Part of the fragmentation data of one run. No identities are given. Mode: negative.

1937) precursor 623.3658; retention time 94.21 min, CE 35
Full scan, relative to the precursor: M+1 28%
562.9583 100
480.3072 85
561.2034 71
479.8546 48
518.4630 41
483.0758 38
518.0950 34
563.8380 30
516.9777 30
534.7059 23
517.4681 22
449.3086 21
213.0933 21
591.4746 21

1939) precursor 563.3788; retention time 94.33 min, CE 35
519.2198 100
560.3276 89
269.0450 88
481.1381 84
482.4300 58
560.7612 53
517.5994 52
212.0219 41
500.0469 41
520.7302 41
230.8322 40
449.1401 34
517.3429 33
498.3351 33

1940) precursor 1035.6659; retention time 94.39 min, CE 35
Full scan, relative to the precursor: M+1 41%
843.1079 100
964.8472 98
747.1015 69
690.9385 61
748.6498 61
962.2631 60
610.5735 45
518.8458 44
562.9568 42
502.5034 39
563.8406 39
560.3295 37
839.1882 37
847.0756 35

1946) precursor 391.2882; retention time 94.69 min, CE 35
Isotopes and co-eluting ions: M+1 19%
345.2836 100
325.1463 18
340.1750 8
200.0514 8
242.3063 7
287.8300 7
95.1034 7
373.9039 7
228.2013 7
115.8399 7
254.8570 7
345.2154 7
316.2009 7
228.2177 6

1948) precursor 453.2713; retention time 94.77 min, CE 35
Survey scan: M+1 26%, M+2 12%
407.2658 100
435.2614 3
139.9159 1

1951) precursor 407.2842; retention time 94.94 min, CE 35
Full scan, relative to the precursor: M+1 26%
389.2552 100
343.2676 16
329.2525 3
361.2784 1

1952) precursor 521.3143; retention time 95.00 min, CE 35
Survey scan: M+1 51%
447.2757 100
429.2652 50
361.2760 8
516.9776 5
483.7231 3
502.4987 3
467.2358 2
425.1865 2
518.0826 2
518.3973 2
448.1775 1
419.3654 1
193.2022 1
371.4539 1

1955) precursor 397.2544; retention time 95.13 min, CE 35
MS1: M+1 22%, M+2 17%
343.2676 100
207.8386 36
377.0310 23
264.8200 21
349.4102 21
285.2754 21
325.6817 20
111.8888 20
355.7235 20
350.8687 20
369.3607 18
253.7587 17
349.2120 17

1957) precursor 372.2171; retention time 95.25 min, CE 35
328.2278 100
156.1880 24
170.0258 22
128.0248 19
322.2026 18
114.0488 18
138.1712 17
143.0362 15
143.0325 15
170.0519 13
159.8964 13
201.9068 13
128.0107 13
130.0147 12

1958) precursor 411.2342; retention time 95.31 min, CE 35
339.2368 100
344.2333 20
203.0755 20
229.2483 19
388.7818 18
162.2105 17
291.1762 17
270.9966 17
316.6719 17
143.8829 16
407.2269 16
339.1367 16
396.3459 15
291.2426 14

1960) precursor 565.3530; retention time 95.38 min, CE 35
519.2184 100
516.9778 78
481.1385 68
563.8367 67
562.0833 65
561.2024 63
483.7268 57
450.5053 45
518.8339 40
520.3428 32
520.2174 27
517.1036 27
347.7198 25
482.0729 25

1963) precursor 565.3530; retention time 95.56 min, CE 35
506.3255 100
562.0759 26
562.9609 24
519.2172 21
563.8433 20
516.9787 19
561.2068 16
325.1505 14
527.0759 13
327.7705 13
518.8409 12
517.6029 11
497.0714 10
518.4698 10

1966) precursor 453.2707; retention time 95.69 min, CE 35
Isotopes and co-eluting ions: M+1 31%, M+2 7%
407.2657 100
435.2603 3
448.0500 1

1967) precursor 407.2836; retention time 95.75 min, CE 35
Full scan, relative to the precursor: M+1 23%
389.2552 100
343.2679 20
329.2519 4
361.2793 2
325.2574 1

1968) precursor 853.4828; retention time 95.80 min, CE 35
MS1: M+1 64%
519.2165 100
516.9798 86
562.0781 85
517.7238 79
747.0993 57
845.0660 51
847.0532 35
517.3478 34
542.4620 29
420.5002 27
520.3455 23
370.6506 23
520.1993 23
307.2961 23

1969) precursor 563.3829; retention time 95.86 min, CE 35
517.7255 100
269.0458 81
519.2161 77
516.9801 64
481.1361 41
520.0882 37
520.2144 30
241.0443 30
518.8444 25
544.9256 24
519.3401 22
516.7474 18
263.8974 18
517.9513 17

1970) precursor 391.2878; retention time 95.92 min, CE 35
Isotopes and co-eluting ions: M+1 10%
345.2831 100
327.2774 15
251.0884 11
167.7928 8
150.8553 8
345.1254 8
343.0140 8
216.9443 8
344.2066 8
136.9647 7
262.2719 7
128.1611 7
148.8556 7
148.8248 6

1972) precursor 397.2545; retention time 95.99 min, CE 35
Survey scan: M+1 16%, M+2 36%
343.2669 100
251.2616 30
263.2262 24
172.8243 19
356.8310 19
353.0099 18
172.8292 16
255.9442 16
149.8910 16
149.8630 16
144.8543 16
222.8885 15
255.9523 14
241.2102 14

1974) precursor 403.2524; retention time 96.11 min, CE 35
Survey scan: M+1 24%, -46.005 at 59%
387.2753 100
339.2362 86
183.0474 56
288.3154 53
257.9981 53
393.0363 50
269.7752 41
269.1394 41
364.6783 39
292.0736 38
189.9809 36
339.2595 36
269.0769 33
188.7953 33

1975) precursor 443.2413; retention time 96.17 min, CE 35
325.1617 100
387.2777 93
412.4555 50
425.2080 49
190.0405 40
325.0827 40
398.2438 33
387.8534 33
229.7801 29
121.1275 29
229.8274 29
255.8736 29
121.1309 29
208.0475 28

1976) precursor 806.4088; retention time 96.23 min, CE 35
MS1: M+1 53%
519.2152 100
562.0802 93
675.7643 80
562.9577 80
516.9783 79
517.7234 63
518.8427 62
747.0966 62
759.5179 47
614.1552 45
563.8400 37
751.7796 34
406.7205 33
552.7574 31

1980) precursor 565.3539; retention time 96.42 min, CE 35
517.7213 100
519.2170 96
562.9567 90
561.2000 52
502.5135 39
520.7201 35
520.0938 33
481.7734 32
425.2028 26
563.8358 24
271.9359 23
562.5111 21
515.8091 20
448.4231 20

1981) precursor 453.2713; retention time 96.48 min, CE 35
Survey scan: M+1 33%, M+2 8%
407.2660 100
408.2685 43
275.0385 4
315.7898 4
428.1204 3
289.7857 3
398.6608 3
136.0782 3
407.0044 2
315.8073 2
406.9012 2
127.8485 2
407.2009 2
289.8222 2

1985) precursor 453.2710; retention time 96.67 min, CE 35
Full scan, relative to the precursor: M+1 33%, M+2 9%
407.2660 100
435.2610 4

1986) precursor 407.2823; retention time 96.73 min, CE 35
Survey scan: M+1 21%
389.2551 100
343.2677 10
329.2524 1

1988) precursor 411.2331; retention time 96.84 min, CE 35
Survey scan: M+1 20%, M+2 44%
339.2364 100
392.2553 38
381.1131 21
281.1673 21
378.2132 20
270.2517 20
251.7323 19
162.8704 18
352.2450 18
298.7815 17
177.8590 16
383.7215 16
285.7302 16
275.3072 16

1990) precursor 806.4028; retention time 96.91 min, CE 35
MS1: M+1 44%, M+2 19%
728.4290 100
762.4183 88
562.9590 42
519.2183 37
750.2083 35
614.7411 33
562.0777 27
516.9814 25
690.9658 20
759.5071 17
563.8376 15
677.0262 14
518.8499 14
610.5731 14

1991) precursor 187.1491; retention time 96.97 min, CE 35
187.1493 100
107.0304 2
77.9257 2
77.0917 2
147.0079 2
105.0361 2
71.0658 2
146.8369 2
96.9409 2
180.8047 2
80.0442 2
58.9628 2
144.0472 1
141.9518 1

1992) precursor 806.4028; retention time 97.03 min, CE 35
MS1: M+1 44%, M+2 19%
762.4164 100
728.4301 97
750.2090 49
519.2156 46
516.9802 40
562.9598 39
561.2045 38
677.0247 34
563.8427 32
614.1553 29
673.2281 26
610.5718 26
613.6968 23
560.3254 22

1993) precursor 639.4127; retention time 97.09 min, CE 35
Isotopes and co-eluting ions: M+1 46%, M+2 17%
614.7458 100
517.7236 90
481.1356 88
614.1594 83
516.9813 74
519.2153 71
483.0749 61
483.7260 61
520.2223 52
518.0981 34
482.1044 33
619.9714 31
610.5875 30
448.5378 30

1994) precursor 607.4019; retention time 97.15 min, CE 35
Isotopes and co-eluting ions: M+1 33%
519.2163 100
516.9815 89
561.2031 84
562.9576 81
563.8348 45
482.1042 44
486.3182 37
588.3597 29
519.1210 28
496.4633 26
562.8218 24
577.5798 23
449.0147 23
560.0666 23

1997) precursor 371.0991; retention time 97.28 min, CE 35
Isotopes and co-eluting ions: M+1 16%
353.2162 100
112.9375 48
327.1621 41
290.9390 37
176.1641 21
236.1092 19
325.1555 18
269.1093 17
324.9924 17
136.9041 17
115.9704 17
263.2217 17
325.0341 16
356.8368 16

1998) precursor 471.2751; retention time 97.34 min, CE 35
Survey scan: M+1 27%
439.2493 100
427.2285 51
426.2269 50
425.2108 22
283.8159 18
175.0396 18
325.1678 18
427.3268 15
449.6560 14
169.0712 12
177.7890 12
193.1172 11
206.8011 11
193.1810 11

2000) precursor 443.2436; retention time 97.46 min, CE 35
387.2736 100
263.2237 45
420.7569 44
117.1506 42
421.3239 41
152.8443 38
251.2299 37
251.2562 36
196.1196 34
196.1476 34
359.1733 34
311.1354 34
122.8401 33
251.2117 32

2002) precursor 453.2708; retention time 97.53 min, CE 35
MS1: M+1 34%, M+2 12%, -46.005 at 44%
407.2658 100
435.2601 4
450.5063 1

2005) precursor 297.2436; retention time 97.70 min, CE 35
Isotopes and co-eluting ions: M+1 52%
281.2489 100
253.2536 75
254.2568 49
263.2375 30
280.2380 24
163.8763 14
281.3040 12
254.1690 11
291.8805 11
163.8832 11
291.7731 10
238.8252 10
146.9494 9
250.7864 9

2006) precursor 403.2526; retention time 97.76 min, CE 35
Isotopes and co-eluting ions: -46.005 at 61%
387.2779 100
117.0435 37
316.8337 36
238.0691 35
251.2569 32
190.2257 32
156.9499 31
169.1411 31
359.8795 31
269.9226 31
169.1475 29
121.9780 27
228.0226 27
213.8763 27

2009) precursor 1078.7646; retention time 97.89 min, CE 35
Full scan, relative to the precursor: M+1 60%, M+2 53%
967.4429 100
677.0308 84
690.9379 83
517.7222 80
673.2292 75
843.1187 71
563.8409 70
748.6547 66
749.4665 62
959.6979 60
560.3270 55
483.7250 55
745.5460 51
518.4694 51

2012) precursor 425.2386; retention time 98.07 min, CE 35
325.1519 100
403.9021 68
194.1349 61
340.9741 58
276.3277 54
331.9174 50
335.1497 49
126.9964 45
410.7672 44
276.6981 43
389.4725 42
331.9883 42
417.8797 41
410.6643 40

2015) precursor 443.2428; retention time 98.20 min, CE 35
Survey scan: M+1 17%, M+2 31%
337.2212 100
244.2162 99
292.8451 83
223.9725 80
182.1926 74
407.3550 72
241.2428 70
241.1902 68
241.2645 67
292.9681 66
182.1996 63
244.2346 61

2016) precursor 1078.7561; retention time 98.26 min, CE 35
519.2152 100
562.9594 90
517.7230 79
964.8433 71
748.4727 70
563.8373 65
690.9587 61
673.2306 58
610.5746 58
959.7088 57
677.0190 39
967.4508 38
674.4976 38
614.1865 36

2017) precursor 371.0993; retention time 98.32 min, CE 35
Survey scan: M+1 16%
353.2146 100
352.8592 66
363.9603 30
200.9917 27
263.1362 26
353.2544 24
193.1928 22
193.2032 20
144.0076 20
363.9262 20
263.0811 19
119.8549 19
119.8573 18
199.7965 17

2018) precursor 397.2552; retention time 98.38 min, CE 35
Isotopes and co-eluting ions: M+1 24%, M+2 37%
343.2669 100
290.9269 44
325.2571 35
163.8852 33
163.8944 24
331.1759 22
368.3976 20
295.7990 19
167.0856 17
161.9655 17
368.4456 16
226.9445 16
167.0670 16
226.9335 16

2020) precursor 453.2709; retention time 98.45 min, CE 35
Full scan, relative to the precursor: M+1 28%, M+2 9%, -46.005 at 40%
407.2658 100
435.2595 4

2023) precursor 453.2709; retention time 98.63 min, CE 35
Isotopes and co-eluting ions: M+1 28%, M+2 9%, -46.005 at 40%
408.2686 100
407.2662 82
325.1514 8
135.0961 7
327.7529 6
324.9868 5
163.8786 5
386.2863 5
193.7942 5
293.2703 4
193.7883 4
408.3466 4
327.6954 4
124.0017 4

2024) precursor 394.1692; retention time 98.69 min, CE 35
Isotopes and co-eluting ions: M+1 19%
325.1614 100
290.1855 82
124.0635 66
164.2010 62
139.9199 61
154.2005 57
326.7448 57
139.9147 56
195.7863 54
251.1413 53
325.1453 51
124.0586 50
197.9523 50
325.8552 48

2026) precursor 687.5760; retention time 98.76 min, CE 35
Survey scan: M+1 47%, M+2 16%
562.0778 100
517.7222 92
614.7463 78
677.0307 63
562.9581 61
610.5707 49
673.2194 43
671.9697 40
518.8436 39
613.6966 35
263.2254 33
502.5133 31
481.1363 31
520.7194 28

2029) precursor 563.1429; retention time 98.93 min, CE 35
519.2173 100
517.7225 69
269.0461 68
560.3216 50
516.9786 48
479.8517 30
163.8847 29
517.3564 28
519.9726 27
520.7245 26
559.4496 26
253.1949 21
538.0753 18
520.0663 17

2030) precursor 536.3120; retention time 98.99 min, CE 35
516.9752 100
517.7220 98
479.8510 59
482.1043 48
477.3081 36
181.7942 34
518.1016 34
351.2812 27
351.4067 24
477.9016 24
523.8019 22
445.2819 21
523.9290 21
477.0920 20

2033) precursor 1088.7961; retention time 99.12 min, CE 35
843.1144 100
962.2659 97
750.2172 95
964.8432 89
612.6530 84
519.2178 78
517.7202 78
562.0790 72
747.0944 69
562.9608 55
967.4255 54
673.2264 52
614.7434 50
518.4674 46

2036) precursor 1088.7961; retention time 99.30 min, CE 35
843.1121 100
517.7241 91
614.1483 64
516.9790 62
614.7502 61
563.8439 41
518.0903 41
613.6939 39
840.1566 39
841.1302 38
839.1725 37
518.4672 35
962.2614 34
517.5930 25

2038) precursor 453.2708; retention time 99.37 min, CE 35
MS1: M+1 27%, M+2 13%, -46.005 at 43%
407.2656 100
435.2613 5

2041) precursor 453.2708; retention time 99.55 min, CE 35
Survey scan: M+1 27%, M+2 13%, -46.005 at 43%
407.2661 100
408.2687 30
435.2603 5
327.7689 4
133.0387 3
253.2148 3
446.9944 2
423.0011 2
150.8929 2
142.9172 2
298.2101 2
252.7809 2
173.0404 2
133.0676 2

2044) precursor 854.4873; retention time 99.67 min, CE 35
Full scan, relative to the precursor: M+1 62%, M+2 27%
808.4849 100
524.1943 23
562.9583 22
614.7427 21
747.0978 19
517.7241 15
614.1602 13
518.4680 12
559.4558 11
560.3319 11
325.1434 9
615.7943 9
449.9480 8
263.2101 7

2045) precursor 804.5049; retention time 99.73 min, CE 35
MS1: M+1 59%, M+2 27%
517.7252 100
562.9588 90
614.7452 82
750.2182 76
560.3265 59
560.7599 42
610.5713 39
673.2347 38
789.6238 33
671.9742 32
394.8196 32
336.2623 28
480.8188 26
613.6967 26

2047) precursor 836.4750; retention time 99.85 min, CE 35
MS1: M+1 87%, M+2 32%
614.7448 100
517.7225 80
562.0782 75
690.9529 72
747.1041 66
790.4745 66
516.9802 61
614.1803 53
561.1992 51
560.7725 38
394.8294 37
479.8560 37
518.8446 36
560.3279 35

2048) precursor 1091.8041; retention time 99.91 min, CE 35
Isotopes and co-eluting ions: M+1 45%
843.1052 100
519.2161 99
673.2303 95
614.1653 86
516.9786 83
690.9421 78
964.8558 67
966.1219 66
967.4373 64
789.6369 59
560.3290 55
450.5055 51
480.4995 50
519.5870 48

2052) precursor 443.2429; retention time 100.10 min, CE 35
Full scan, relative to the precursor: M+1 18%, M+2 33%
369.3019 100
387.2758 58
325.1633 43
367.9730 23
260.8114 19
150.8513 15
406.6701 14
265.0046 13
124.0416 12
170.9859 12
135.1478 12
425.3293 12
356.0413 12
403.2065 12

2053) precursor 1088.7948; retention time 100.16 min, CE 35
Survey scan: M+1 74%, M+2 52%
516.9776 100
561.2039 92
967.4251 84
748.6536 83
964.8396 82
962.2612 74
847.0761 58
671.9748 49
562.5169 47
677.0352 46
613.7002 45
614.1915 40
560.7756 38
518.8481 33

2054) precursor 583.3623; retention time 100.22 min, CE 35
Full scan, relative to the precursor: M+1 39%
519.2166 100
562.0773 79
516.9798 57
502.5011 40
309.1858 33
559.8931 33
425.1975 31
450.5091 30
559.4647 29
283.1657 26
518.1019 25
519.1592 22
536.9156 20
309.1694 20

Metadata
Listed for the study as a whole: Petroselinum crispum, blank sample
MS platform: LTQ-FT (Thermo Fisher Scientific)
Sample: treatment: cultivation shelf grown; tissue: root; cultivar: Paramount; organism: Petroselinum crispum
Dataset: LC-MS analysis of parsley
